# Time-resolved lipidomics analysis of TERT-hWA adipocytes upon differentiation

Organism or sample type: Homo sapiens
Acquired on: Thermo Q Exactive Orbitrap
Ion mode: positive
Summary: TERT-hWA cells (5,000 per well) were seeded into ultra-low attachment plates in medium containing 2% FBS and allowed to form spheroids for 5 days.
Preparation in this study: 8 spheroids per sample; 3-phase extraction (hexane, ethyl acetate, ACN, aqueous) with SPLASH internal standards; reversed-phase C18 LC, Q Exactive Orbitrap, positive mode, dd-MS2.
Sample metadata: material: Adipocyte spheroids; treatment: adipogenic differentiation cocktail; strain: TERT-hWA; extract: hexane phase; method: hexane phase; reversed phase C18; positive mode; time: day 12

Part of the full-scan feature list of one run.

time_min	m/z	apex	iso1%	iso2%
10.66	400.234	4.7e4	-	-
10.66	280.175	4.6e4	-	-
10.70	708.460	2.8e5	-	-
10.70	819.531	2.8e5	52	-
10.70	708.594	1.4e5	-	-
10.70	648.428	1.2e5	-	-
10.70	957.384	1.0e5	-	-
10.70	818.782	7.5e4	-	-
10.70	283.226	6.5e4	-	-
10.70	740.764	6.0e4	-	-
10.70	489.395	5.3e4	-	-
10.70	272.945	5.2e4	-	-
10.70	820.778	5.1e4	-	-
10.70	514.876	5.0e4	-	-
10.70	251.128	4.7e4	-	-
10.70	400.903	4.5e4	-	-
10.75	627.478	3.7e5	40	-
10.75	1076.716	1.5e5	-	-
10.75	253.216	5.2e4	-	-
10.75	295.212	5.2e4	-	-
10.75	731.489	4.8e4	-	-
10.79	608.526	2.5e5	-	-
10.79	670.150	7.8e4	-	-
10.79	504.860	6.5e4	-	-
10.84	849.602	6.9e4	-	-
10.88	566.479	9.4e4	-	-
10.88	615.488	5.0e4	-	-
10.88	582.863	3.2e4	-	-
10.93	629.457	4.3e5	42	-
10.93	613.481	1.6e5	-	-
10.93	533.455	7.4e4	-	-
10.93	562.819	4.0e4	-	-
10.93	359.859	3.9e4	-	-
10.93	253.142	2.8e4	-	-
10.97	265.180	2.9e4	-	-
11.02	576.557	5.1e4	-	-
11.02	283.175	3.6e4	-	-
11.02	722.594	3.3e4	-	-
11.06	731.467	3.3e5	52	-
11.06	550.218	2.2e5	51	29
11.06	518.515	6.1e4	-	-
11.06	429.844	4.5e4	-	-
11.06	494.831	4.4e4	-	-
11.06	444.288	3.1e4	-	-
11.06	284.994	3.0e4	-	-
11.06	497.831	2.9e4	-	-
11.11	560.472	3.2e5	36	25
11.11	553.370	1.4e5	-	-
11.11	515.413	8.2e4	-	-
11.11	334.332	6.7e4	-	-
11.11	572.489	4.3e4	-	-
11.11	439.872	3.5e4	-	-
11.11	258.170	3.3e4	-	-
11.15	626.535	3.3e5	38	-
11.15	619.435	1.9e5	46	-
11.15	560.502	1.7e5	38	-
11.15	538.520	1.5e5	-	-
11.15	567.440	7.8e4	-	-
11.15	360.311	3.3e4	-	-
11.15	906.827	3.2e4	-	-
11.15	319.285	3.0e4	-	-
11.15	366.264	3.0e4	-	-
11.15	362.759	2.8e4	-	-
11.20	358.251	2.2e5	25	-
11.20	325.221	1.4e5	-	-
11.20	601.481	7.3e4	-	-
11.24	596.526	5.1e4	-	-
11.24	513.372	4.5e4	-	-
11.24	591.402	3.4e4	-	-
11.29	764.640	2.3e5	45	-
11.29	757.539	1.9e5	60	-
11.29	575.465	8.7e4	-	-
11.29	442.303	4.8e4	-	-
11.29	259.206	3.9e4	-	-
11.29	689.536	3.9e4	-	-
11.29	450.358	3.5e4	-	-
11.29	570.510	3.5e4	-	-
11.29	415.187	3.2e4	-	-
11.29	318.228	3.2e4	-	-
11.33	715.549	3.5e5	47	11
11.33	710.594	2.9e5	48	-
11.33	719.855	3.7e4	-	-
11.38	520.474	2.2e5	-	-
11.38	731.523	1.1e5	42	-
11.38	541.403	9.8e4	-	-
11.38	801.576	7.6e4	-	-
11.38	394.302	5.0e4	-	-
11.38	549.508	5.0e4	-	-
11.38	409.272	3.7e4	-	-
11.42	801.622	7.3e4	59	-
11.42	796.668	3.7e4	-	-
11.42	516.427	2.8e4	-	-
11.46	429.241	3.6e5	-	-
11.46	255.059	2.1e5	-	-
11.46	742.513	7.9e4	-	-
11.46	643.492	7.7e4	-	-
11.46	271.033	6.3e4	-	-
11.46	569.455	4.8e4	-	-
11.46	775.607	4.4e4	-	-
11.46	350.987	4.3e4	-	-
